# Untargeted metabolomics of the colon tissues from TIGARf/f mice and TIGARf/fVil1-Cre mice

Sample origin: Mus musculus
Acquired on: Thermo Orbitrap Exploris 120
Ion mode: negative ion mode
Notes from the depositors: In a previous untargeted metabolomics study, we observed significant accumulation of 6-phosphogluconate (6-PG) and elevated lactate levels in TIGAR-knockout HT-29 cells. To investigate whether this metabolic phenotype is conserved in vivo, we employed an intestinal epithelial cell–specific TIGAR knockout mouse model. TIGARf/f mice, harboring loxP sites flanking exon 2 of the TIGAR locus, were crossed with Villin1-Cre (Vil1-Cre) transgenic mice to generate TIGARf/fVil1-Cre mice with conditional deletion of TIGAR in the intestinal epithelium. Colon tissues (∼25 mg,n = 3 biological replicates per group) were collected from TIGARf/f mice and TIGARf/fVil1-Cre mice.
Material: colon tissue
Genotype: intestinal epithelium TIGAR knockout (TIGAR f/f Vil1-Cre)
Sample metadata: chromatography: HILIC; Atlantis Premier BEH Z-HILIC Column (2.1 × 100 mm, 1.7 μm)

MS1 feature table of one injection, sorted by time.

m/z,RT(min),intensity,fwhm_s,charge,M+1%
196.951,5.67,5.2e5,2,-,-
485.046,5.67,4.9e5,4,-,-
296.895,5.67,4.8e5,5,-,-
362.986,5.68,2.7e6,4,1,7
460.963,5.68,1.6e6,4,1,12
225.017,5.68,1.2e6,3,-,-
633.120,5.68,9.2e5,2,1,28
607.021,5.68,6.6e5,4,-,-
182.997,5.68,6.5e5,4,-,-
608.985,5.68,5.7e5,3,-,-
425.007,5.68,5.0e5,2,-,-
322.994,5.68,3.5e5,3,-,-
415.845,5.68,3.5e5,3,-,-
390.900,5.68,5.6e5,4,-,-
511.008,5.68,5.1e5,3,-,-
535.143,5.68,3.9e5,2,-,-
473.046,5.69,3.4e6,2,1,15
207.992,5.69,3.9e5,3,-,-
71.014,5.69,2.3e6,1,-,-
96.960,5.69,1.4e6,3,-,-
375.069,5.69,8.4e5,2,-,-
402.994,5.70,3.2e6,2,-,-
246.992,5.70,1.1e6,2,-,-
138.980,5.70,7.3e5,4,-,-
152.986,5.70,7.3e5,2,-,-
105.019,5.70,6.7e5,4,-,-
683.053,5.70,4.4e5,2,-,-
88.040,5.70,2.3e6,2,-,-
326.989,5.70,1.4e6,3,-,-
360.970,5.70,5.6e5,12,-,-
146.046,5.70,4.9e5,2,-,-
296.982,5.70,3.5e5,2,-,-
585.077,5.71,2.2e6,2,1,16
179.056,5.71,1.3e6,14,1,9
459.031,5.71,1.2e6,2,-,-
547.121,5.71,5.6e5,3,1,20
348.970,5.71,4.6e5,2,-,-
434.864,5.71,3.6e5,5,-,-
487.100,5.71,1.9e6,2,1,13
428.026,5.71,1.6e6,2,1,14
128.035,5.71,1.0e6,10,-,-
663.048,5.72,1.2e6,3,1,29
534.123,5.72,5.4e5,3,1,27
133.010,5.72,9.3e5,2,-,-
87.009,5.73,1.3e6,4,-,-
348.025,5.73,1.0e6,4,1,13
520.107,5.73,8.5e5,2,-,-
336.887,5.73,4.7e5,5,-,-
711.117,5.73,4.0e5,2,-,-
560.140,5.73,1.6e6,2,-,-
322.044,5.73,1.6e6,2,1,13
74.025,5.73,9.2e5,9,-,-
831.076,5.73,4.3e5,2,-,-
305.032,5.73,3.9e5,3,-,-
135.018,5.73,2.2e6,4,-,-
370.054,5.73,1.3e6,2,1,14
733.099,5.73,9.2e5,2,1,28
635.122,5.73,4.2e5,2,-,-
238.977,5.73,4.2e5,2,-,-
72.993,5.74,3.3e6,3,-,-
231.028,5.74,9.5e5,2,-,-
331.948,5.74,9.0e5,3,-,-
159.011,5.74,8.0e5,2,-,-
279.567,5.74,6.4e5,3,2,35
289.018,5.74,5.2e5,2,-,-
130.087,5.74,4.0e5,18,-,-
270.008,5.74,3.5e5,2,-,-
88.040,5.74,2.0e6,2,-,-
290.981,5.74,1.2e6,2,-,-
351.037,5.74,5.3e5,3,-,-
333.027,5.74,5.1e5,4,-,-
202.079,5.75,3.4e6,10,-,-
665.215,5.75,3.9e5,3,-,-
308.992,5.75,1.1e6,2,-,-
545.981,5.75,4.3e5,2,-,-
685.007,5.76,1.2e6,2,1,26
323.029,5.76,4.2e5,3,-,-
88.040,5.76,2.3e6,1,-,-
448.004,5.76,4.5e5,3,-,-
402.994,5.77,3.2e6,2,1,11
587.030,5.77,1.7e6,2,1,17
241.012,5.77,2.5e6,3,1,6
798.065,5.77,8.0e5,2,1,22
508.012,5.77,4.6e5,3,-,-
150.971,5.77,3.9e5,2,-,-
116.983,5.77,2.3e6,2,-,-
105.019,5.77,1.8e6,2,-,-
535.037,5.77,1.2e6,2,1,20
637.058,5.77,5.3e5,2,-,-
192.018,5.78,1.8e6,1,1,5
72.993,5.78,2.8e6,3,-,-
88.040,5.78,2.1e6,3,1,6
134.047,5.78,1.2e6,8,-,-
843.135,5.78,3.8e5,2,-,-
176.936,5.79,2.5e6,2,-,-
632.100,5.79,1.3e6,2,1,13
232.010,5.79,8.8e5,2,-,-
158.925,5.79,7.1e5,3,-,-
225.007,5.79,5.7e5,3,-,-
501.030,5.79,4.2e5,2,-,-
289.995,5.79,2.0e6,2,-,-
116.983,5.79,1.8e6,1,-,-
120.981,5.79,1.3e6,2,-,-
165.040,5.79,1.3e6,2,-,-
75.009,5.79,7.8e5,7,-,-
519.041,5.79,4.2e5,2,-,-
111.009,5.80,3.6e6,2,-,-
470.058,5.80,8.5e5,2,-,-
443.046,5.80,4.8e5,2,-,-
308.005,5.80,4.2e5,3,-,-
135.030,5.80,3.2e6,4,-,-
120.981,5.80,1.0e6,1,-,-
409.043,5.80,5.8e5,4,1,28
227.023,5.80,4.6e5,2,-,-
147.030,5.80,3.9e5,3,-,-
519.052,5.80,3.8e5,2,1,26
219.978,5.81,1.9e6,2,-,-
87.009,5.81,1.2e6,3,-,-
116.007,5.81,1.1e6,2,-,-
373.029,5.81,4.8e5,2,-,-
351.047,5.81,4.2e5,2,-,-
391.032,5.81,6.0e5,3,1,22
237.989,5.81,5.6e5,3,-,-
322.045,5.81,4.2e5,3,1,19
176.936,5.82,1.0e6,1,-,-
281.031,5.82,1.2e6,2,1,7
241.960,5.82,9.9e5,3,-,-
173.009,5.82,7.8e5,3,-,-
217.989,5.82,3.6e5,3,-,-
205.035,5.82,3.5e5,6,-,-
303.013,5.82,1.6e6,2,-,-
128.035,5.82,9.0e5,1,-,-
444.032,5.82,3.8e5,2,-,-
116.007,5.83,7.3e5,5,-,-
259.971,5.83,5.6e5,3,-,-
147.030,5.83,4.3e5,5,1,8
165.040,5.84,1.0e6,4,1,8
129.019,5.84,8.0e5,4,-,-
439.090,5.84,6.9e5,4,1,13
87.009,5.85,1.2e6,4,1,5
457.100,5.85,7.0e5,4,1,24
608.054,5.85,6.8e5,2,1,13
261.038,5.85,9.0e5,3,1,8
665.215,5.85,4.1e5,3,1,28
467.035,5.86,1.0e6,2,1,14
565.012,5.86,4.9e5,2,1,15
290.034,5.86,4.7e5,8,-,-
128.035,5.86,8.8e5,3,-,-
236.988,5.86,3.8e5,4,-,-
586.059,5.87,1.7e6,4,1,17
141.017,5.87,1.3e6,8,-,-
192.023,5.87,1.1e6,3,-,-
232.976,5.87,4.8e5,2,-,-
209.030,5.87,3.9e5,6,-,-
135.030,5.87,1.8e6,2,-,-
114.056,5.88,4.5e5,23,-,-
112.052,5.88,3.5e6,5,-,-
351.056,5.88,2.0e6,2,1,15
83.025,5.88,6.7e5,6,-,-
258.038,5.88,3.7e5,3,-,-
199.001,5.88,3.5e5,3,-,-
629.135,5.89,1.9e6,2,1,24
179.056,5.89,1.1e6,5,-,-
128.035,5.90,8.1e5,2,-,-
134.018,5.90,7.3e5,1,-,-
135.030,5.92,1.9e6,2,-,-
319.044,5.92,9.7e5,3,1,9
134.018,5.92,7.6e5,1,-,-
86.033,5.92,9.6e5,2,1,12
221.060,5.92,9.0e5,1,-,-
302.065,5.93,3.5e5,3,-,-
88.040,5.93,1.8e6,1,-,-
189.052,5.93,8.6e5,1,-,-
134.018,5.94,1.7e6,4,-,-
135.030,5.95,2.1e6,2,1,7
387.117,5.95,1.3e6,4,1,15
608.212,5.95,9.6e5,4,1,22
122.985,5.95,6.2e5,2,-,-
280.036,5.95,4.8e5,5,-,-
128.035,5.95,9.0e5,4,1,11
791.278,5.95,5.5e5,3,1,28
646.168,5.95,3.7e5,4,-,-
630.194,5.95,3.6e5,5,-,-
112.052,5.96,3.3e6,1,-,-
88.040,5.96,2.0e6,1,-,-
145.062,5.96,6.5e5,3,-,-
75.009,5.96,5.5e5,2,-,-
116.007,5.96,5.2e5,6,-,-
147.030,5.96,4.7e5,6,-,-
118.999,5.96,3.7e5,5,-,-
71.014,5.96,2.5e6,3,-,-
141.017,5.96,1.4e6,4,-,-
74.025,5.96,1.3e6,4,-,-
165.040,5.96,1.6e6,3,-,-
192.023,5.96,1.3e6,3,-,-
203.067,5.96,1.0e6,2,1,7
769.127,5.96,4.1e5,4,1,22
221.060,5.97,3.4e6,4,1,8
134.028,5.97,4.5e5,3,-,-
112.012,5.97,4.6e5,14,1,15
